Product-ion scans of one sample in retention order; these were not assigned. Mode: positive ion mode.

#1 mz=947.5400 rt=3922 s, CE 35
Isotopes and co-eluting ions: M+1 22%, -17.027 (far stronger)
m/z & Relative \\
442.698 & 1.00 \\
653.925 & 0.39 \\
719.377 & 0.33 \\
901.707 & 0.46 \\

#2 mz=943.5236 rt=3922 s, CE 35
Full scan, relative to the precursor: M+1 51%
m/z & Relative \\
493.569 & 0.50 \\
647.297 & 1.00 \\
762.688 & 0.20 \\
774.224 & 0.92 \\
851.674 & 0.59 \\
861.837 & 0.48 \\
878.413 & 0.40 \\

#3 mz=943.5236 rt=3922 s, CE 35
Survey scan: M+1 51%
m/z & Relative \\
305.328 & 0.22 \\
424.306 & 0.17 \\
581.164 & 0.06 \\
617.334 & 0.22 \\
691.602 & 0.23 \\
701.384 & 0.05 \\
783.142 & 0.32 \\
814.474 & 0.07 \\
817.972 & 0.13 \\
925.504 & 1.00 \\

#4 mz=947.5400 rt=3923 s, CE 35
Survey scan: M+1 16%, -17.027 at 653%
m/z & Relative \\
254.806 & 0.24 \\
384.455 & 0.31 \\
550.396 & 0.74 \\
587.880 & 0.24 \\
718.371 & 0.18 \\
786.368 & 0.65 \\
797.770 & 1.00 \\
828.548 & 0.21 \\
863.250 & 0.56 \\
867.489 & 0.20 \\

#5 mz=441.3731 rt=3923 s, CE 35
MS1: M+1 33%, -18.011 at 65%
m/z & Relative \\
203.247 & 0.08 \\
219.162 & 0.05 \\
233.250 & 0.05 \\
245.146 & 0.05 \\
259.272 & 0.05 \\
273.132 & 0.05 \\
301.265 & 0.08 \\
405.430 & 0.05 \\
411.505 & 0.04 \\
423.409 & 1.00 \\

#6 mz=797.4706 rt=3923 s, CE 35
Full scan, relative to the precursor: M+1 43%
m/z & Relative \\
406.807 & 0.23 \\
423.386 & 0.16 \\
425.373 & 0.16 \\
441.500 & 0.11 \\
458.458 & 0.49 \\
480.424 & 0.11 \\
601.361 & 1.00 \\
617.665 & 0.15 \\
619.098 & 0.24 \\
666.932 & 0.15 \\

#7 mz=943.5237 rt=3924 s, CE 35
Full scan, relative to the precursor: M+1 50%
m/z & Relative \\
535.413 & 0.30 \\
717.364 & 0.14 \\
878.918 & 0.21 \\
899.245 & 0.44 \\
925.845 & 0.87 \\
932.300 & 1.00 \\

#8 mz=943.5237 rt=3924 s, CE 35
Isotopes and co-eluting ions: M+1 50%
m/z & Relative \\
581.244 & 0.40 \\
583.547 & 0.21 \\
600.580 & 0.26 \\
601.646 & 0.32 \\
740.190 & 0.26 \\
797.444 & 0.32 \\
799.186 & 0.23 \\
864.518 & 0.28 \\
899.892 & 1.00 \\
918.626 & 0.24 \\

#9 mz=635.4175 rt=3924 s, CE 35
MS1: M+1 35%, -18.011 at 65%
m/z & Relative \\
448.179 & 1.00 \\
494.694 & 0.46 \\
499.077 & 0.42 \\
510.089 & 0.36 \\
522.729 & 0.50 \\
581.049 & 0.92 \\
582.635 & 0.72 \\
599.131 & 0.39 \\
617.802 & 0.74 \\
626.629 & 0.70 \\

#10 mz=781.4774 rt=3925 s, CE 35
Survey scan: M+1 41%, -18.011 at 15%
m/z & Relative \\
423.270 & 1.00 \\
657.264 & 0.98 \\
745.398 & 0.31 \\
763.017 & 0.35 \\

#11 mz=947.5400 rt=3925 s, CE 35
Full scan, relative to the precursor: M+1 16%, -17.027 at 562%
m/z & Relative \\
385.807 & 0.97 \\
497.229 & 0.52 \\
591.724 & 0.54 \\
651.351 & 1.00 \\
672.502 & 0.42 \\
728.760 & 0.23 \\
768.716 & 0.51 \\
783.629 & 0.37 \\
828.397 & 0.59 \\
927.620 & 0.88 \\

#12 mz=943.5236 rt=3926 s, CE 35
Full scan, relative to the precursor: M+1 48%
m/z & Relative \\
512.787 & 0.50 \\
569.565 & 0.57 \\
600.333 & 0.63 \\
614.377 & 0.34 \\
619.599 & 0.44 \\
769.313 & 0.42 \\
792.461 & 0.29 \\
799.413 & 0.81 \\
804.570 & 1.00 \\
826.772 & 0.92 \\

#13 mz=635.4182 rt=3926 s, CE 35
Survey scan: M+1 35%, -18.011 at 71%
m/z & Relative \\
354.350 & 0.62 \\
376.402 & 0.45 \\
423.380 & 0.38 \\
470.329 & 0.73 \\
494.228 & 0.47 \\
504.160 & 0.42 \\
581.212 & 0.59 \\
589.115 & 0.49 \\
592.061 & 1.00 \\
626.873 & 0.95 \\

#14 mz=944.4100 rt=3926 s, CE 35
m/z & Relative \\
423.351 & 0.25 \\
441.266 & 0.33 \\
581.481 & 0.12 \\
599.321 & 0.56 \\
605.103 & 0.12 \\
617.033 & 0.46 \\
635.077 & 0.10 \\
781.084 & 0.10 \\
797.165 & 1.00 \\
925.248 & 0.05 \\

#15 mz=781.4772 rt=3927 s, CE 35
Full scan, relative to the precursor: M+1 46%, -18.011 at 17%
m/z & Relative \\
358.529 & 0.33 \\
763.495 & 1.00 \\

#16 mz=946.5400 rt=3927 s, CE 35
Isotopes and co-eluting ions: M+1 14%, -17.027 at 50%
m/z & Relative \\
390.897 & 0.52 \\
801.575 & 0.24 \\
916.888 & 1.00 \\

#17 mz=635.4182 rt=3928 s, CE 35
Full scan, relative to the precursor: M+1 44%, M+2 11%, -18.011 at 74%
m/z & Relative \\
375.778 & 0.38 \\
473.474 & 0.45 \\
481.479 & 0.73 \\
502.317 & 0.38 \\
503.402 & 0.38 \\
506.249 & 1.00 \\
512.371 & 0.45 \\
599.727 & 0.52 \\
603.489 & 0.67 \\
618.016 & 0.58 \\

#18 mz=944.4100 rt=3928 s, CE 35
m/z & Relative \\
423.380 & 0.22 \\
441.360 & 0.35 \\
581.481 & 0.13 \\
599.308 & 0.58 \\
605.182 & 0.13 \\
617.088 & 0.44 \\
634.956 & 0.10 \\
763.016 & 0.06 \\
781.219 & 0.11 \\
797.207 & 1.00 \\

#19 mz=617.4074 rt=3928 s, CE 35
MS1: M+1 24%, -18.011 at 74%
m/z & Relative \\
198.910 & 0.42 \\
255.248 & 0.18 \\
335.046 & 0.12 \\
400.234 & 0.21 \\
412.223 & 0.32 \\
417.059 & 0.50 \\
426.522 & 0.30 \\
581.660 & 0.75 \\
588.652 & 0.30 \\
607.921 & 1.00 \\

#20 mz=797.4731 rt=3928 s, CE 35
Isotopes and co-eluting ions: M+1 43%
m/z & Relative \\
424.494 & 0.57 \\
425.163 & 0.42 \\
442.312 & 0.79 \\
443.296 & 0.93 \\
582.599 & 0.55 \\
599.294 & 0.47 \\
600.472 & 1.00 \\
601.280 & 0.91 \\
619.095 & 0.85 \\
755.772 & 0.57 \\

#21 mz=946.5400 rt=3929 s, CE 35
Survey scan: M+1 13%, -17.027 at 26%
m/z & Relative \\
315.658 & 0.45 \\
382.617 & 1.00 \\
728.446 & 0.29 \\
764.094 & 0.60 \\

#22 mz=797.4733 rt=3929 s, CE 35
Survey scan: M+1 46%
m/z & Relative \\
247.187 & 0.04 \\
313.046 & 0.04 \\
405.430 & 0.11 \\
423.415 & 0.63 \\
441.322 & 0.64 \\
458.757 & 0.04 \\
581.427 & 0.20 \\
599.262 & 1.00 \\
617.182 & 0.28 \\
635.270 & 0.04 \\

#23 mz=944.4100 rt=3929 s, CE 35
m/z & Relative \\
423.356 & 0.27 \\
441.310 & 0.30 \\
599.306 & 0.59 \\
600.294 & 0.08 \\
605.231 & 0.15 \\
617.067 & 0.39 \\
635.036 & 0.11 \\
781.293 & 0.08 \\
797.270 & 1.00 \\
798.343 & 0.12 \\

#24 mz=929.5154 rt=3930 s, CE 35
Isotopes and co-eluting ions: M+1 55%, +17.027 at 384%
m/z & Relative \\
353.774 & 0.29 \\
389.107 & 0.22 \\
582.403 & 0.20 \\
600.410 & 0.52 \\
749.673 & 0.54 \\
785.678 & 0.19 \\
837.250 & 1.00 \\
846.348 & 0.25 \\
884.425 & 0.24 \\
894.488 & 0.19 \\

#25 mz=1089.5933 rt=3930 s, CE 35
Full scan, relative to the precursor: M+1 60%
m/z & Relative \\
410.506 & 0.11 \\
468.399 & 0.15 \\
502.890 & 0.13 \\
601.252 & 0.25 \\
719.457 & 0.08 \\
818.617 & 0.56 \\
912.464 & 0.12 \\
921.307 & 1.00 \\
1071.218 & 0.35 \\

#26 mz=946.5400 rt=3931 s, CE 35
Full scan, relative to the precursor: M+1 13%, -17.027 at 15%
m/z & Relative \\
734.495 & 0.71 \\
799.844 & 1.00 \\

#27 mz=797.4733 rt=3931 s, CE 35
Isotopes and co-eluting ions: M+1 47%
m/z & Relative \\
233.078 & 0.01 \\
275.239 & 0.01 \\
365.119 & 0.01 \\
405.477 & 0.08 \\
423.283 & 0.42 \\
441.263 & 0.64 \\
581.438 & 0.17 \\
599.309 & 1.00 \\
616.528 & 0.04 \\
617.193 & 0.08 \\

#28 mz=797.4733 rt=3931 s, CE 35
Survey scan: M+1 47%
m/z & Relative \\
423.708 & 0.23 \\
424.411 & 0.33 \\
425.460 & 0.55 \\
441.532 & 0.40 \\
442.309 & 0.69 \\
443.455 & 0.52 \\
599.417 & 0.38 \\
600.464 & 0.92 \\
601.414 & 1.00 \\
618.187 & 0.20 \\

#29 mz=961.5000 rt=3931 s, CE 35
m/z & Relative \\
543.467 & 0.61 \\
630.299 & 0.82 \\
673.288 & 0.36 \\
689.826 & 0.70 \\
745.287 & 0.42 \\
788.806 & 1.00 \\
829.480 & 0.91 \\
844.095 & 0.34 \\
878.703 & 0.74 \\
899.678 & 0.44 \\

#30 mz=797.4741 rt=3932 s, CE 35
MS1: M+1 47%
m/z & Relative \\
297.372 & 0.02 \\
311.022 & 0.01 \\
365.301 & 0.02 \\
405.238 & 0.03 \\
423.296 & 0.38 \\
441.409 & 0.54 \\
563.352 & 0.05 \\
581.421 & 0.21 \\
599.356 & 1.00 \\
617.186 & 0.16 \\

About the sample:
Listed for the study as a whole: food metagenome, blank sample
Instrument: LTQ-FT (Thermo Fisher Scientific)
Run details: food: Natto; organism: food metagenome
Title: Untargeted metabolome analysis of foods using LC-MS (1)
